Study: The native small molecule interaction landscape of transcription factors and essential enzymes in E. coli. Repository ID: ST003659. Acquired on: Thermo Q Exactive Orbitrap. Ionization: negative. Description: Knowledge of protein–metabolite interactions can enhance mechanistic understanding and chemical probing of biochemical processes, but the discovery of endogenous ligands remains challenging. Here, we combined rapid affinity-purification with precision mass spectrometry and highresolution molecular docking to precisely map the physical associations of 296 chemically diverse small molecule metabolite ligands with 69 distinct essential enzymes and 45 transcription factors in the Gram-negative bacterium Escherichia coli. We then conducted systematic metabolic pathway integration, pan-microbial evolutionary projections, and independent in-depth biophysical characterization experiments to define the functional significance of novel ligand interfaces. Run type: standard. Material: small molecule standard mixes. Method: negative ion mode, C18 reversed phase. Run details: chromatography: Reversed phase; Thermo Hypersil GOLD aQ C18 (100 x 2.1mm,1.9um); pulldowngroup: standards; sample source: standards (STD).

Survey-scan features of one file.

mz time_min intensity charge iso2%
199.850 4.67 1.9e4 - -
407.280 4.68 2.7e4 - -
197.807 4.68 1.9e4 - -
271.050 4.68 1.5e4 - -
329.270 4.70 5.5e4 - -
310.924 4.70 4.4e4 - -
325.164 4.70 4.2e4 - -
506.836 4.70 4.1e4 - -
438.849 4.70 3.9e4 - -
308.891 4.70 3.9e4 - -
326.901 4.70 3.6e4 - -
490.856 4.70 2.9e4 - -
387.133 4.70 2.8e4 - -
281.212 4.70 2.7e4 - -
273.066 4.70 2.3e4 - -
422.870 4.70 2.0e4 - -
173.954 4.70 1.6e4 - -
262.937 4.72 3.4e4 - -
281.175 4.72 1.6e4 - -
290.934 4.74 3.9e4 - -
406.906 4.74 2.4e4 - -
216.853 4.74 2.3e4 - -
176.951 4.74 2.2e4 - -
370.890 4.74 2.0e4 - -
240.910 4.74 2.0e4 - -
187.939 4.74 1.9e4 - -
429.249 4.74 1.8e4 - -
221.081 4.74 1.7e4 - -
287.118 4.75 4.5e4 - -
293.065 4.75 3.9e4 - -
229.097 4.75 3.4e4 - -
307.041 4.75 2.7e4 - -
324.897 4.75 2.7e4 - -
499.042 4.75 2.5e4 - -
154.946 4.75 2.3e4 - -
167.143 4.75 1.7e4 - -
523.275 4.75 1.6e4 - -
487.254 4.75 1.4e4 - -
369.264 4.77 5.3e4 - -
437.072 4.77 4.3e4 - -
291.160 4.77 3.8e4 - -
256.910 4.79 5.1e4 - -
308.907 4.79 3.3e4 - -
292.914 4.79 2.5e4 - -
284.231 4.79 1.9e4 - -
386.869 4.79 1.9e4 - -
205.030 4.79 1.7e4 - -
486.882 4.79 1.6e4 - -
343.249 4.81 5.8e4 - -
363.087 4.81 4.8e4 - -
315.196 4.81 2.5e4 - -
190.014 4.81 2.3e4 - -
273.207 4.81 1.8e4 - -
287.150 4.81 1.4e4 - -
434.872 4.83 5.3e4 - -
598.980 4.83 4.2e4 - -
340.916 4.83 3.0e4 - -
412.854 4.83 2.4e4 - -
471.296 4.83 1.8e4 - -
336.168 4.84 2.7e4 - -
401.291 4.84 2.1e4 - -
275.165 4.84 2.1e4 - -
366.849 4.84 1.8e4 - -
463.255 4.84 1.7e4 - -
197.154 4.86 4.3e4 - -
427.306 4.86 3.4e4 - -
328.890 4.86 3.0e4 - -
273.189 4.86 2.5e4 - -
235.170 4.86 2.2e4 - -
343.285 4.86 2.0e4 - -
369.192 4.86 2.0e4 - -
272.922 4.86 1.9e4 - -
443.301 4.86 1.7e4 - -
344.867 4.88 3.0e4 - -
360.901 4.88 2.5e4 - -
643.194 4.88 2.2e4 - -
408.873 4.88 2.2e4 - -
317.197 4.88 1.8e4 - -
409.296 4.90 3.8e4 - -
210.958 4.90 2.7e4 - -
349.241 4.90 2.2e4 - -
187.133 4.90 1.9e4 - -
337.200 4.90 1.8e4 - -
315.254 4.92 6.6e4 - -
285.099 4.92 1.9e4 - -
401.180 4.93 5.2e4 - -
418.894 4.93 4.1e4 - -
314.242 4.93 2.1e4 - -
469.317 4.93 1.9e4 - -
236.096 4.93 1.8e4 - -
491.286 4.93 1.7e4 - -
281.139 4.93 1.7e4 - -
172.829 4.93 1.6e4 - -
359.207 4.93 1.6e4 - -
365.231 4.95 4.7e4 - -
427.200 4.95 3.3e4 - -
270.926 4.95 3.0e4 - -
250.919 4.95 1.9e4 - -
361.150 4.95 1.6e4 - -
268.886 4.97 2.8e4 - -
209.961 4.97 1.9e4 - -
383.143 4.97 1.6e4 - -
329.197 4.97 1.6e4 - -
205.159 4.99 3.7e4 - -
296.882 4.99 3.1e4 - -
209.154 4.99 1.7e4 - -
415.198 4.99 1.7e4 - -
365.270 5.01 4.1e4 - -
339.217 5.01 2.4e4 - -
395.280 5.01 2.2e4 - -
289.937 5.01 2.1e4 - -
346.902 5.01 1.9e4 - -
198.954 5.01 1.5e4 - -
329.129 5.02 3.4e4 - -
422.871 5.02 1.9e4 - -
267.159 5.02 1.7e4 - -
198.931 5.02 1.7e4 - -
370.239 5.04 6.2e4 - -
357.265 5.04 2.9e4 - -
371.243 5.04 2.6e4 - -
204.034 5.04 1.9e4 - -
314.908 5.04 1.6e4 - -
189.022 5.04 1.5e4 - -
373.223 5.06 2.0e4 - -
499.328 5.06 1.9e4 - -
391.234 5.06 1.7e4 - -
454.856 5.06 1.7e4 - -
249.149 5.08 4.5e4 - -
253.142 5.08 3.7e4 - -
405.267 5.08 3.6e4 - -
387.287 5.08 3.1e4 - -
337.275 5.08 2.7e4 - -
309.243 5.08 2.6e4 - -
457.317 5.08 2.0e4 - -
357.301 5.08 1.9e4 - -
188.971 5.08 1.5e4 - -
287.223 5.10 3.2e4 - -
427.099 5.10 2.7e4 - -
287.205 5.10 2.1e4 - -
323.169 5.10 1.9e4 - -
522.845 5.10 1.8e4 - -
397.296 5.11 5.5e4 - -
321.904 5.11 2.2e4 - -
433.208 5.11 1.8e4 - -
476.859 5.11 1.6e4 - -
173.954 5.11 1.4e4 - -
379.285 5.13 2.2e4 - -
266.890 5.13 2.1e4 - -
389.255 5.13 2.0e4 - -
370.304 5.13 2.0e4 - -
293.212 5.13 1.9e4 - -
310.024 5.13 1.4e4 - -
211.170 5.15 4.2e4 - -
379.097 5.15 2.3e4 - -
286.210 5.15 2.0e4 - -
441.322 5.17 3.8e4 - -
452.864 5.17 2.2e4 - -
455.141 5.17 1.7e4 - -
574.824 5.19 2.6e4 - -
423.312 5.19 1.9e4 - -
281.139 5.19 1.6e4 - -
580.842 5.19 1.6e4 - -
429.322 5.19 1.4e4 - -
503.130 5.21 6.2e4 1 -
570.846 5.21 2.7e4 - -
520.851 5.21 2.6e4 - -
434.837 5.21 2.3e4 - -
558.845 5.21 2.1e4 - -
438.877 5.21 2.0e4 - -
366.849 5.21 1.8e4 - -
309.207 5.21 1.7e4 - -
361.187 5.21 1.7e4 - -
368.912 5.22 5.6e4 - -
371.317 5.22 5.5e4 - -
455.338 5.22 2.4e4 - -
401.254 5.22 2.2e4 - -
235.170 5.22 1.9e4 - -
173.954 5.22 1.5e4 - -
479.224 5.24 5.7e4 - -
414.889 5.24 2.9e4 - -
486.882 5.24 1.8e4 - -
255.087 5.24 1.6e4 - -
502.859 5.26 3.6e4 - -
223.170 5.26 1.8e4 - -
317.212 5.26 1.7e4 - -
202.926 5.26 1.7e4 - -
243.087 5.26 1.7e4 - -
301.202 5.26 1.6e4 - -
219.175 5.28 6.3e4 - -
329.270 5.28 2.8e4 - -
204.034 5.28 1.7e4 - -
221.081 5.28 1.7e4 - -
428.888 5.30 3.9e4 - -
264.161 5.30 2.7e4 - -
475.255 5.30 1.7e4 - -
487.254 5.31 1.5e4 - -
307.041 5.33 1.8e4 - -
413.291 5.33 1.7e4 - -
490.873 5.35 1.9e4 - -
323.259 5.35 1.9e4 - -
189.022 5.35 1.9e4 - -
327.164 5.35 1.7e4 - -
195.102 5.35 1.6e4 - -
313.151 5.37 5.2e4 - -
257.129 5.37 3.8e4 - -
411.348 5.37 1.8e4 - -
459.086 5.39 3.3e4 - -
465.103 5.39 3.2e4 - -
327.290 5.39 2.8e4 - -
335.145 5.39 2.2e4 - -
328.257 5.39 2.2e4 - -
403.270 5.39 2.2e4 - -
477.270 5.39 1.9e4 - -
301.220 5.39 1.9e4 - -
176.951 5.39 1.7e4 - -
361.151 5.39 1.6e4 - -
438.878 5.40 1.8e4 - -
285.099 5.40 1.6e4 - -
324.939 5.42 2.9e4 - -
237.186 5.42 2.1e4 - -
281.139 5.42 1.7e4 - -
502.825 5.42 1.7e4 - -
390.893 5.44 4.5e4 - -
497.349 5.44 2.0e4 - -
211.097 5.44 1.6e4 - -
531.145 5.46 3.0e4 - -
423.311 5.46 2.4e4 - -
280.974 5.46 1.6e4 - -
512.853 5.48 4.6e4 - -
483.333 5.48 2.0e4 - -
547.312 5.48 1.7e4 - -
427.200 5.49 2.1e4 - -
485.348 5.49 1.9e4 - -
369.192 5.49 1.7e4 - -
433.208 5.49 1.6e4 - -
355.212 5.51 2.1e4 - -
491.286 5.51 1.9e4 - -
386.299 5.51 1.7e4 - -
407.278 5.53 5.0e4 - -
407.316 5.53 2.9e4 - -
469.246 5.53 2.2e4 - -
198.931 5.53 1.8e4 - -
453.235 5.53 1.7e4 - -
292.926 5.55 3.8e4 - -
287.150 5.55 2.0e4 - -
313.175 5.55 1.6e4 - -
295.190 5.57 2.0e4 - -
529.265 5.57 1.9e4 - -
399.311 5.58 3.1e4 - -
467.337 5.58 3.0e4 - -
309.146 5.58 2.3e4 - -
211.025 5.58 1.9e4 - -
399.348 5.58 1.8e4 - -
397.223 5.58 1.8e4 - -
576.863 5.60 1.8e4 - -
221.081 5.60 1.7e4 - -
424.911 5.60 1.7e4 - -
341.180 5.60 1.6e4 - -
352.934 5.62 4.7e4 - -
436.899 5.62 4.0e4 - -
173.117 5.62 1.8e4 - -
435.224 5.62 1.8e4 - -
465.358 5.62 1.7e4 - -
218.957 5.62 1.6e4 - -
381.265 5.62 1.5e4 - -
360.913 5.64 6.5e4 - -
191.945 5.64 4.4e4 - -
260.902 5.64 2.9e4 - -
437.327 5.64 1.9e4 - -
285.080 5.64 1.8e4 - -
439.343 5.66 4.7e4 - -
365.231 5.66 4.1e4 - -
355.159 5.66 1.7e4 - -
481.353 5.67 2.5e4 - -
351.290 5.67 2.1e4 - -
411.132 5.69 2.9e4 - -
445.208 5.69 2.2e4 - -
327.164 5.69 2.0e4 - -
323.169 5.69 1.9e4 - -
187.133 5.69 1.7e4 - -
167.070 5.69 1.7e4 - -
367.189 5.71 4.8e4 - -
458.881 5.71 3.9e4 - -
415.270 5.71 2.9e4 - -
421.332 5.71 2.2e4 - -
460.860 5.71 2.2e4 - -
499.364 5.71 2.0e4 - -
389.272 5.73 2.0e4 - -
212.969 5.73 1.9e4 - -
221.154 5.73 1.8e4 - -
429.286 5.74 5.8e4 - -
413.364 5.74 3.9e4 - -
350.884 5.74 3.0e4 - -
352.920 5.74 2.0e4 - -
412.351 5.76 2.3e4 - -
191.918 5.76 2.0e4 - -
577.166 5.78 4.1e4 - -
251.201 5.78 3.4e4 - -
356.289 5.78 2.6e4 - -
321.211 5.78 2.2e4 - -
419.228 5.78 2.0e4 - -
495.369 5.78 1.9e4 - -
216.996 5.78 1.8e4 - -
276.948 5.80 4.5e4 - -
483.369 5.80 4.3e4 - -
265.217 5.80 2.2e4 - -
455.264 5.80 2.0e4 - -
338.197 5.80 2.0e4 - -
397.223 5.80 1.9e4 - -
273.223 5.82 4.0e4 - -
428.900 5.82 3.2e4 - -
239.059 5.82 3.1e4 - -
359.207 5.82 2.6e4 - -
490.872 5.82 2.4e4 - -
357.301 5.82 1.8e4 - -
442.904 5.83 3.5e4 - -
321.243 5.83 2.8e4 - -
301.217 5.85 5.1e4 - -
789.213 5.85 3.8e4 - -
323.259 5.85 3.1e4 - -
447.260 5.85 2.3e4 - -
523.400 5.85 1.9e4 - -
321.112 5.85 1.8e4 - -
211.025 5.85 1.7e4 - -
508.876 5.87 5.0e4 - -
427.343 5.87 4.9e4 - -
411.311 5.87 4.6e4 - -
214.948 5.87 4.0e4 - -
339.217 5.87 2.7e4 - -
539.395 5.87 2.4e4 - -
272.231 5.87 2.3e4 - -
154.897 5.87 2.1e4 - -
314.908 5.87 2.1e4 - -
195.102 5.87 2.0e4 - -
525.380 5.87 2.0e4 - -
425.364 5.87 1.8e4 - -
477.271 5.87 1.8e4 - -
423.348 5.89 5.9e4 - -
465.357 5.89 2.3e4 - -
329.270 5.89 1.9e4 - -
221.081 5.89 1.8e4 - -
232.914 5.91 6.6e4 - -
251.126 5.91 3.4e4 - -
399.202 5.91 2.4e4 - -
496.874 5.91 2.4e4 - -
424.911 5.91 1.9e4 - -
434.837 5.91 1.9e4 - -
437.239 5.91 1.8e4 - -
326.278 5.92 2.2e4 - -
423.275 5.94 4.8e4 - -
287.186 5.94 2.0e4 - -
369.337 5.96 2.4e4 - -
257.239 5.96 2.3e4 - -
363.176 5.98 6.3e4 - -
341.181 5.98 6.0e4 - -
493.134 5.98 5.1e4 - -
431.164 5.98 3.9e4 - -
409.297 5.98 2.4e4 - -
493.389 5.99 3.2e4 - -
347.130 5.99 3.1e4 - -
529.335 5.99 2.5e4 - -
356.924 5.99 2.4e4 - -
415.118 5.99 2.2e4 - -
327.290 6.01 4.6e4 - -
440.382 6.01 2.4e4 - -
528.337 6.01 2.3e4 - -
381.113 6.01 2.3e4 - -
373.223 6.01 2.2e4 - -
370.304 6.01 2.2e4 - -
431.192 6.01 1.9e4 - -
356.087 6.03 3.2e4 - -
309.174 6.03 3.1e4 - -
159.978 6.03 2.8e4 - -
453.177 6.03 2.4e4 - -
489.234 6.03 2.3e4 - -
327.127 6.03 2.2e4 - -
551.306 6.03 2.1e4 - -
306.942 6.03 1.9e4 - -
379.321 6.05 6.4e4 - -
238.954 6.05 6.0e4 - -
453.358 6.05 5.7e4 - -
443.301 6.05 5.2e4 - -
277.217 6.05 4.5e4 - -
449.363 6.05 3.2e4 - -
435.224 6.05 2.4e4 - -
260.902 6.05 2.3e4 - -
236.096 6.05 2.2e4 - -
385.223 6.05 2.2e4 - -
212.969 6.05 2.1e4 - -
369.127 6.05 2.0e4 - -
191.107 6.05 2.0e4 - -
173.117 6.05 1.9e4 - -
414.889 6.05 1.9e4 - -
154.946 6.05 1.8e4 - -
284.932 6.07 3.4e4 - -
234.911 6.07 2.2e4 - -
526.869 6.08 3.9e4 - -
425.291 6.12 3.4e4 - -
511.293 6.12 2.7e4 - -
441.358 6.12 2.4e4 - -
